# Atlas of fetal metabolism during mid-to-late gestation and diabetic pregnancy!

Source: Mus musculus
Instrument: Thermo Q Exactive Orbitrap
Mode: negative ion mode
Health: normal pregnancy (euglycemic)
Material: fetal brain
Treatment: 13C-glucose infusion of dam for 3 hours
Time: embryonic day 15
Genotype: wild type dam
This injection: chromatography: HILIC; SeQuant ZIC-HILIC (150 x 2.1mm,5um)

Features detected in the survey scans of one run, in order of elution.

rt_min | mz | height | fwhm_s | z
3.84 | 190.0167 | 1.7e5 | 39 | -
3.84 | 339.9820 | 1.5e5 | 32 | 1
3.84 | 187.9987 | 8.8e4 | 35 | -
3.84 | 144.0651 | 6.0e4 | 48 | -
3.84 | 298.1051 | 5.3e4 | 45 | -
3.84 | 417.9594 | 3.1e4 | 23 | -
3.84 | 72.9916 | 2.8e4 | 48 | -
3.84 | 357.0963 | 2.0e4 | 13 | -
3.84 | 212.0530 | 2.0e4 | 22 | -
3.84 | 443.9556 | 1.9e4 | 13 | -
3.84 | 306.0259 | 1.8e4 | 16 | -
3.84 | 380.0821 | 1.5e4 | 19 | -
3.84 | 250.9776 | 1.4e4 | 23 | -
3.84 | 94.9822 | 1.2e4 | 74 | -
3.84 | 127.0134 | 1.1e4 | 13 | -
3.89 | 79.9555 | 8.6e4 | 42 | -
3.89 | 377.1046 | 6.6e4 | 35 | -
3.89 | 166.0239 | 5.2e4 | 29 | -
3.89 | 100.0025 | 3.7e4 | 32 | -
3.89 | 137.9391 | 3.0e4 | 254 | -
3.89 | 400.1598 | 2.6e4 | 16 | -
3.89 | 355.0242 | 2.2e4 | 19 | -
3.89 | 166.0075 | 1.8e4 | 26 | -
3.89 | 461.9664 | 1.5e4 | 13 | -
3.89 | 251.0779 | 1.5e4 | 19 | -
3.89 | 143.0111 | 1.3e4 | 58 | -
3.95 | 105.0453 | 1.3e5 | 35 | -
3.95 | 142.0495 | 7.0e4 | 58 | -
3.95 | 165.9605 | 5.3e4 | 32 | -
3.95 | 164.1262 | 3.7e4 | 32 | -
3.95 | 132.0562 | 3.6e4 | 42 | -
3.95 | 112.0389 | 3.3e4 | 93 | -
3.95 | 203.0315 | 2.9e4 | 19 | -
3.95 | 327.0840 | 2.6e4 | 42 | -
3.95 | 392.1374 | 2.3e4 | 29 | -
3.95 | 122.0232 | 2.0e4 | 90 | -
3.95 | 165.9867 | 1.7e4 | 22 | -
3.95 | 129.9988 | 1.6e4 | 119 | -
3.95 | 151.0386 | 1.4e4 | 42 | -
4.00 | 183.0414 | 9.1e4 | 38 | -
4.00 | 216.0866 | 7.4e4 | 48 | -
4.00 | 411.1078 | 4.5e4 | 48 | -
4.00 | 164.0627 | 4.0e4 | 13 | -
4.00 | 184.9890 | 2.2e4 | 29 | -
4.00 | 164.0763 | 2.0e4 | 19 | -
4.00 | 166.0260 | 2.0e4 | 26 | -
4.00 | 250.0747 | 2.0e4 | 19 | -
4.00 | 169.0606 | 1.5e4 | 29 | -
4.06 | 89.0443 | 1.8e5 | 13 | -
4.06 | 462.1716 | 1.4e5 | 32 | 1
4.06 | 434.1401 | 1.1e5 | 25 | 1
4.06 | 147.0437 | 9.7e4 | 22 | -
4.06 | 338.0359 | 6.5e4 | 38 | -
4.06 | 425.0120 | 4.7e4 | 32 | -
4.06 | 150.0216 | 4.7e4 | 35 | -
4.06 | 437.1502 | 3.8e4 | 25 | -
4.06 | 163.0386 | 3.2e4 | 35 | -
4.06 | 110.0345 | 3.0e4 | 42 | -
4.06 | 165.9964 | 2.9e4 | 74 | -
4.06 | 166.0457 | 2.7e4 | 23 | -
4.06 | 165.0675 | 2.5e4 | 13 | -
4.06 | 394.0909 | 2.3e4 | 29 | -
4.06 | 248.0531 | 2.2e4 | 22 | -
4.11 | 433.0720 | 1.9e5 | 35 | -
4.11 | 178.0166 | 1.7e5 | 35 | -
4.11 | 265.0434 | 1.4e5 | 32 | -
4.11 | 90.0351 | 1.3e5 | 13 | -
4.11 | 425.1189 | 1.1e5 | 35 | 1
4.11 | 182.8975 | 8.7e4 | 35 | -
4.11 | 454.1486 | 7.6e4 | 35 | -
4.11 | 350.1081 | 7.6e4 | 48 | -
4.11 | 164.0567 | 4.6e4 | 35 | -
4.11 | 487.1299 | 3.6e4 | 29 | -
4.11 | 327.0436 | 3.2e4 | 25 | -
4.11 | 305.0358 | 3.1e4 | 25 | -
4.11 | 184.8934 | 2.9e4 | 111 | -
4.11 | 164.0490 | 2.9e4 | 22 | -
4.11 | 220.1459 | 2.7e4 | 301 | -
4.11 | 327.0227 | 2.5e4 | 19 | -
4.11 | 96.9834 | 2.0e4 | 86 | -
4.16 | 104.0419 | 9.9e4 | 51 | -
4.16 | 296.0990 | 8.2e4 | 42 | -
4.16 | 111.0071 | 4.7e4 | 32 | -
4.16 | 199.0372 | 3.9e4 | 38 | -
4.16 | 344.0886 | 3.6e4 | 22 | -
4.16 | 183.0262 | 3.6e4 | 25 | -
4.16 | 208.0603 | 2.8e4 | 35 | -
4.16 | 279.0672 | 2.7e4 | 22 | -
4.16 | 476.1303 | 2.4e4 | 22 | -
4.16 | 257.9238 | 2.1e4 | 144 | -
4.16 | 353.1142 | 1.5e4 | 19 | -
4.21 | 187.0475 | 2.2e5 | 32 | -
4.21 | 89.0173 | 1.9e5 | 19 | -
4.21 | 404.1297 | 1.8e5 | 32 | 1
4.21 | 188.0505 | 1.4e5 | 32 | -
4.21 | 90.0230 | 1.3e5 | 13 | -
4.21 | 161.0635 | 8.5e4 | 48 | -
4.21 | 192.0643 | 7.8e4 | 32 | -
4.21 | 92.0381 | 7.4e4 | 32 | -
4.21 | 440.0964 | 4.2e4 | 25 | -
4.21 | 133.0298 | 3.7e4 | 35 | -
4.21 | 309.0333 | 2.5e4 | 22 | -
4.21 | 168.0570 | 2.0e4 | 189 | -
4.26 | 87.0073 | 1.9e5 | 39 | 1
4.26 | 71.0124 | 1.3e5 | 68 | -
4.26 | 435.0884 | 9.6e4 | 32 | -
4.26 | 115.0191 | 8.1e4 | 32 | -
4.26 | 341.0784 | 7.8e4 | 26 | -
4.26 | 93.0338 | 6.5e4 | 29 | -
4.26 | 333.0929 | 5.8e4 | 26 | -
4.26 | 239.0390 | 5.5e4 | 32 | -
4.26 | 192.9968 | 5.4e4 | 29 | -
4.26 | 179.0547 | 5.2e4 | 29 | -
4.26 | 93.0372 | 4.7e4 | 29 | -
4.26 | 118.0292 | 3.9e4 | 22 | -
4.26 | 152.0339 | 3.9e4 | 298 | -
4.26 | 366.9621 | 3.8e4 | 26 | -
4.26 | 188.0599 | 3.2e4 | 23 | -
4.26 | 258.0780 | 2.7e4 | 16 | -
4.26 | 166.9560 | 2.5e4 | 160 | -
4.26 | 137.0261 | 2.3e4 | 283 | -
4.26 | 422.0861 | 2.3e4 | 25 | -
4.26 | 355.0144 | 2.1e4 | 32 | -
4.26 | 250.1440 | 1.9e4 | 251 | -
4.26 | 215.0461 | 1.8e4 | 131 | -
4.26 | 165.0214 | 1.8e4 | 32 | -
4.32 | 270.9747 | 1.8e5 | 29 | -
4.32 | 279.0380 | 1.3e5 | 35 | -
4.32 | 90.0366 | 1.1e5 | 35 | -
4.32 | 92.0394 | 1.1e5 | 16 | -
4.32 | 346.1180 | 7.5e4 | 26 | -
4.32 | 94.0485 | 7.1e4 | 26 | -
4.32 | 233.0828 | 6.5e4 | 26 | -
4.32 | 174.0394 | 5.5e4 | 45 | -
4.32 | 434.0749 | 4.9e4 | 35 | -
4.32 | 328.0443 | 4.3e4 | 32 | -
4.32 | 324.0737 | 3.6e4 | 20 | -
4.32 | 172.0602 | 3.1e4 | 61 | -
4.32 | 111.0499 | 3.0e4 | 32 | -
4.32 | 235.0815 | 2.9e4 | 26 | -
4.32 | 204.0660 | 2.5e4 | 35 | -
4.32 | 278.0694 | 2.5e4 | 35 | -
4.32 | 167.0525 | 2.5e4 | 207 | -
4.32 | 186.9729 | 2.4e4 | 16 | -
4.32 | 112.0156 | 2.1e4 | 32 | -
4.32 | 227.0915 | 2.0e4 | 70 | -
4.37 | 92.0450 | 1.5e5 | 26 | -
4.37 | 223.0383 | 1.3e5 | 29 | -
4.37 | 157.0117 | 1.1e5 | 26 | -
4.37 | 291.9953 | 1.1e5 | 29 | -
4.37 | 287.9889 | 1.0e5 | 26 | -
4.37 | 96.9760 | 9.5e4 | 314 | -
4.37 | 379.0995 | 6.8e4 | 19 | -
4.37 | 217.0342 | 6.6e4 | 32 | -
4.37 | 145.0127 | 6.4e4 | 35 | -
4.37 | 273.9847 | 6.4e4 | 22 | -
4.37 | 201.0564 | 5.4e4 | 35 | -
4.37 | 281.0350 | 4.5e4 | 26 | -
4.37 | 437.0658 | 4.2e4 | 29 | -
4.37 | 197.0043 | 3.6e4 | 26 | -
4.37 | 236.0929 | 3.2e4 | 22 | -
4.37 | 211.0074 | 3.1e4 | 26 | -
4.37 | 334.0257 | 2.3e4 | 45 | -
4.37 | 187.0679 | 2.3e4 | 22 | -
4.37 | 196.0070 | 1.9e4 | 16 | -
4.42 | 374.1555 | 1.6e5 | 20 | 1
4.42 | 226.0822 | 1.4e5 | 29 | -
4.42 | 115.0022 | 9.3e4 | 80 | -
4.42 | 413.1664 | 7.8e4 | 32 | -
4.42 | 174.0758 | 5.3e4 | 42 | -
4.42 | 149.0544 | 5.2e4 | 32 | -
4.42 | 387.0758 | 4.5e4 | 17 | -
4.42 | 481.1922 | 4.5e4 | 39 | -
4.42 | 308.0724 | 3.8e4 | 45 | -
4.42 | 451.1452 | 3.7e4 | 13 | -
4.42 | 375.0216 | 2.6e4 | 20 | -
4.42 | 305.1357 | 2.2e4 | 20 | -
4.42 | 151.0386 | 2.1e4 | 42 | -
4.42 | 164.9537 | 1.9e4 | 54 | -
4.48 | 130.0692 | 1.4e5 | 29 | -
4.48 | 130.1006 | 8.8e4 | 20 | -
4.48 | 291.0883 | 6.3e4 | 23 | -
4.48 | 151.9793 | 6.2e4 | 13 | -
4.48 | 131.0828 | 4.6e4 | 39 | -
4.48 | 339.0489 | 3.8e4 | 13 | -
4.48 | 227.0312 | 3.4e4 | 26 | -
4.48 | 229.0923 | 3.2e4 | 23 | -
4.48 | 310.1289 | 2.8e4 | 32 | -
4.48 | 253.0854 | 2.8e4 | 267 | -
4.48 | 94.9689 | 2.7e4 | 26 | -
4.48 | 256.0931 | 2.3e4 | 16 | -
4.53 | 207.0763 | 1.6e5 | 26 | -
4.53 | 304.0516 | 6.9e4 | 26 | -
4.53 | 324.1652 | 6.1e4 | 23 | -
4.53 | 398.0864 | 3.3e4 | 16 | -
4.53 | 110.0233 | 2.9e4 | 183 | -
4.53 | 220.1180 | 2.7e4 | 26 | -
4.53 | 461.1509 | 2.5e4 | 13 | -
4.53 | 350.0973 | 1.8e4 | 29 | -
4.53 | 233.1021 | 1.7e4 | 23 | -
4.59 | 130.1026 | 1.3e5 | 26 | -
4.59 | 158.1172 | 1.3e5 | 32 | 1
4.59 | 325.9665 | 1.3e5 | 23 | -
4.59 | 182.9910 | 9.3e4 | 42 | -
4.59 | 372.1039 | 8.4e4 | 20 | -
4.59 | 270.1011 | 7.7e4 | 29 | -
4.59 | 342.0124 | 6.1e4 | 23 | -
4.59 | 217.0513 | 3.7e4 | 29 | -
4.59 | 130.0454 | 3.6e4 | 23 | -
4.59 | 242.1024 | 2.9e4 | 158 | -
4.59 | 130.0770 | 2.6e4 | 20 | -
4.59 | 371.1116 | 2.6e4 | 23 | -
4.59 | 94.9892 | 2.5e4 | 143 | -
4.59 | 106.9793 | 2.5e4 | 23 | -
4.59 | 182.9280 | 2.4e4 | 55 | -
4.59 | 166.1094 | 2.4e4 | 132 | -
4.59 | 142.0858 | 2.2e4 | 39 | -
4.59 | 286.0900 | 2.1e4 | 16 | -
4.64 | 160.0965 | 1.9e5 | 32 | -
4.64 | 202.1073 | 1.6e5 | 39 | 1
4.64 | 161.0441 | 8.1e4 | 48 | -
4.64 | 79.9555 | 8.0e4 | 54 | -
4.64 | 130.0910 | 7.7e4 | 32 | -
4.64 | 130.0806 | 7.5e4 | 26 | -
4.64 | 301.9996 | 7.3e4 | 35 | -
4.64 | 144.9740 | 7.0e4 | 51 | -
4.64 | 173.9828 | 6.2e4 | 29 | -
4.64 | 348.0902 | 6.1e4 | 32 | -
4.64 | 169.0163 | 5.6e4 | 23 | -
4.64 | 370.0913 | 5.2e4 | 16 | -
4.64 | 196.0715 | 4.7e4 | 29 | -
4.64 | 132.0901 | 4.7e4 | 36 | -
4.64 | 363.0891 | 4.4e4 | 29 | -
4.64 | 130.0657 | 3.3e4 | 36 | -
4.64 | 184.0967 | 3.1e4 | 29 | -
4.64 | 393.0711 | 2.9e4 | 29 | -
4.64 | 197.0208 | 2.8e4 | 29 | -
4.70 | 182.9554 | 7.9e4 | 102 | -
4.70 | 322.1132 | 7.9e4 | 29 | -
4.70 | 151.9507 | 6.2e4 | 29 | -
4.70 | 152.0226 | 5.9e4 | 26 | -
4.70 | 266.1149 | 3.3e4 | 23 | -
4.70 | 386.1195 | 2.9e4 | 22 | -
4.70 | 152.0091 | 2.6e4 | 13 | -
4.70 | 130.0951 | 2.5e4 | 26 | -
4.70 | 130.0745 | 2.1e4 | 23 | -
4.70 | 182.9795 | 1.9e4 | 51 | -
4.70 | 200.1029 | 1.8e4 | 16 | -
4.75 | 176.0552 | 1.4e5 | 29 | 1
4.75 | 264.1081 | 1.1e5 | 35 | -
4.75 | 130.0704 | 1.1e5 | 32 | -
4.75 | 280.0777 | 8.5e4 | 16 | 1
4.75 | 182.8983 | 8.3e4 | 39 | -
4.75 | 130.0812 | 7.5e4 | 36 | -
4.75 | 411.1256 | 5.7e4 | 29 | -
4.75 | 184.9666 | 5.0e4 | 29 | -
4.75 | 179.0654 | 3.9e4 | 26 | -
4.75 | 136.0060 | 3.8e4 | 26 | -
4.75 | 283.0880 | 3.2e4 | 16 | -
4.75 | 231.0978 | 2.8e4 | 26 | -
4.75 | 184.9890 | 2.7e4 | 23 | -
4.75 | 150.0157 | 2.7e4 | 29 | -
4.75 | 128.0183 | 2.4e4 | 16 | -
4.75 | 130.9298 | 1.8e4 | 25 | -
4.75 | 130.0131 | 1.5e4 | 16 | -
4.81 | 281.0982 | 1.3e5 | 16 | -
4.81 | 235.9526 | 1.3e5 | 29 | -
4.81 | 236.0039 | 1.2e5 | 38 | -
4.81 | 115.0022 | 7.8e4 | 53 | -
4.81 | 146.9645 | 7.5e4 | 13 | -
4.81 | 280.0852 | 4.0e4 | 35 | -
4.81 | 273.0756 | 3.5e4 | 25 | -
4.81 | 253.0306 | 3.3e4 | 35 | -
4.81 | 300.1192 | 2.7e4 | 22 | -
4.81 | 160.9480 | 1.9e4 | 38 | -
4.81 | 185.0442 | 1.9e4 | 25 | -
4.86 | 157.0151 | 1.3e5 | 28 | -
4.86 | 392.1119 | 8.1e4 | 19 | -
4.86 | 342.1216 | 5.5e4 | 16 | -
4.86 | 158.0185 | 4.7e4 | 32 | -
4.86 | 250.0673 | 4.4e4 | 22 | -
4.86 | 296.0728 | 3.8e4 | 22 | -
4.86 | 148.0223 | 3.7e4 | 16 | -
4.86 | 100.0389 | 3.6e4 | 35 | -
4.86 | 113.0252 | 3.5e4 | 32 | -
4.86 | 233.0203 | 3.2e4 | 16 | -
4.86 | 147.9939 | 2.9e4 | 22 | -
4.86 | 201.1119 | 2.0e4 | 29 | -
4.86 | 166.0596 | 2.0e4 | 35 | -
4.86 | 134.0808 | 1.8e4 | 16 | -
4.86 | 134.9717 | 1.6e4 | 13 | -
4.91 | 322.0079 | 2.0e5 | 22 | -
4.91 | 150.0381 | 1.8e5 | 22 | -
4.91 | 253.0492 | 9.7e4 | 32 | -
4.91 | 188.0351 | 7.8e4 | 22 | -
4.91 | 244.0308 | 4.7e4 | 19 | -
4.91 | 148.0899 | 4.3e4 | 19 | -
4.91 | 319.0758 | 4.2e4 | 19 | -
4.91 | 232.0250 | 3.4e4 | 19 | -
4.91 | 182.9292 | 3.4e4 | 50 | -
4.91 | 189.0869 | 3.3e4 | 25 | -
4.91 | 127.0498 | 3.2e4 | 28 | -
4.91 | 233.0770 | 2.4e4 | 22 | -
4.91 | 325.1131 | 2.2e4 | 22 | -
4.91 | 359.1306 | 2.2e4 | 16 | -
4.91 | 153.0292 | 1.9e4 | 25 | -
4.91 | 185.0918 | 1.8e4 | 19 | -
4.91 | 275.0084 | 1.8e4 | 13 | -
4.96 | 390.1329 | 7.3e4 | 32 | -
4.96 | 390.1146 | 7.1e4 | 19 | -
4.96 | 139.0134 | 4.9e4 | 25 | -
4.96 | 148.0616 | 3.7e4 | 22 | -
4.96 | 209.0403 | 3.5e4 | 19 | -
4.96 | 266.0622 | 3.5e4 | 16 | -
4.96 | 317.0996 | 3.5e4 | 25 | -
4.96 | 82.0284 | 3.1e4 | 25 | -
4.96 | 283.1324 | 3.1e4 | 25 | -
4.96 | 148.0360 | 3.1e4 | 13 | -
4.96 | 231.0225 | 3.1e4 | 16 | -
4.96 | 406.1969 | 2.4e4 | 13 | -
4.96 | 272.0180 | 2.1e4 | 19 | -
4.96 | 253.2165 | 2.1e4 | 119 | -
4.96 | 288.0577 | 2.0e4 | 35 | -
4.96 | 444.1972 | 1.9e4 | 22 | -
4.96 | 418.1818 | 1.9e4 | 47 | -
4.96 | 197.9566 | 1.7e4 | 78 | -
4.96 | 317.0778 | 1.5e4 | 13 | -
5.02 | 320.0101 | 1.9e5 | 19 | -
5.02 | 195.0432 | 1.7e5 | 22 | 1
5.02 | 74.0233 | 1.2e5 | 28 | -
5.02 | 317.9944 | 7.0e4 | 19 | -
5.02 | 168.0265 | 4.4e4 | 25 | -
5.02 | 336.8975 | 4.1e4 | 118 | -
5.02 | 104.0339 | 4.1e4 | 22 | -
5.02 | 198.0535 | 3.9e4 | 19 | -
5.02 | 374.1142 | 3.3e4 | 13 | -
5.02 | 324.0043 | 2.0e4 | 16 | -
5.02 | 327.9959 | 1.9e4 | 13 | -
5.02 | 114.9566 | 1.8e4 | 119 | -
5.02 | 313.9301 | 1.7e4 | 22 | -
5.02 | 173.0807 | 1.5e4 | 25 | -
5.02 | 400.0904 | 1.5e4 | 16 | -
5.02 | 95.0236 | 1.4e4 | 13 | -
5.07 | 414.1693 | 1.7e5 | 22 | 1
5.07 | 320.1605 | 1.4e5 | 16 | 1
5.07 | 146.0910 | 5.3e4 | 22 | -
5.07 | 265.0564 | 4.7e4 | 22 | -
5.07 | 377.0467 | 4.5e4 | 16 | -
5.07 | 357.1327 | 3.9e4 | 22 | -
5.07 | 293.0982 | 3.7e4 | 16 | -
5.07 | 241.0376 | 3.5e4 | 31 | -
5.07 | 337.0873 | 3.4e4 | 25 | -
5.07 | 182.0115 | 3.2e4 | 25 | -
5.07 | 210.0431 | 3.2e4 | 28 | -
5.07 | 116.0491 | 2.8e4 | 25 | -
5.07 | 216.0980 | 2.6e4 | 19 | -
5.07 | 145.0605 | 1.6e4 | 25 | -
5.12 | 429.1528 | 6.4e4 | 16 | -
5.12 | 320.0613 | 5.7e4 | 19 | -
5.12 | 176.0009 | 5.3e4 | 22 | -
5.12 | 206.0763 | 4.7e4 | 22 | -
5.12 | 407.1711 | 4.2e4 | 12 | -
5.12 | 209.0228 | 4.0e4 | 19 | -
5.12 | 404.1662 | 3.6e4 | 50 | -
5.12 | 392.1245 | 2.9e4 | 22 | -
5.12 | 182.9761 | 2.0e4 | 22 | -
5.12 | 134.0267 | 1.9e4 | 15 | -
5.12 | 340.1294 | 1.7e4 | 12 | -
5.12 | 220.9353 | 1.5e4 | 32 | -
5.12 | 137.9853 | 1.4e4 | 22 | -
5.17 | 136.0390 | 1.9e5 | 28 | -
5.17 | 338.0720 | 1.9e5 | 19 | 1
5.17 | 298.9556 | 1.5e5 | 19 | -
5.17 | 336.0564 | 4.8e4 | 19 | -
5.17 | 126.9036 | 4.8e4 | 22 | -
5.17 | 154.0495 | 4.7e4 | 28 | -
5.17 | 230.1025 | 3.5e4 | 31 | -
5.17 | 336.0778 | 3.1e4 | 15 | -
5.17 | 350.1082 | 2.6e4 | 31 | -
5.17 | 124.9525 | 2.6e4 | 15 | -
5.17 | 124.9851 | 2.4e4 | 12 | -
5.17 | 376.9328 | 2.4e4 | 12 | -
5.17 | 125.9894 | 2.3e4 | 15 | -
5.17 | 185.0206 | 2.3e4 | 18 | -
5.23 | 425.1084 | 1.1e5 | 22 | -
5.23 | 403.1108 | 8.5e4 | 19 | -
5.23 | 344.0742 | 7.8e4 | 15 | -
5.23 | 99.0072 | 7.3e4 | 25 | -
5.23 | 347.0172 | 4.7e4 | 28 | -
5.23 | 121.0492 | 3.1e4 | 22 | -
5.23 | 329.0650 | 2.4e4 | 12 | -
5.23 | 105.9345 | 2.3e4 | 110 | -
5.23 | 315.0381 | 2.2e4 | 12 | -
5.23 | 346.0800 | 2.1e4 | 12 | -
5.23 | 264.0871 | 2.0e4 | 25 | -
5.23 | 200.0020 | 1.9e4 | 113 | -
5.23 | 316.0334 | 1.7e4 | 12 | -
5.23 | 185.0556 | 1.4e4 | 22 | -
5.27 | 317.0174 | 2.1e5 | 25 | 1
5.27 | 315.0019 | 2.1e5 | 22 | -
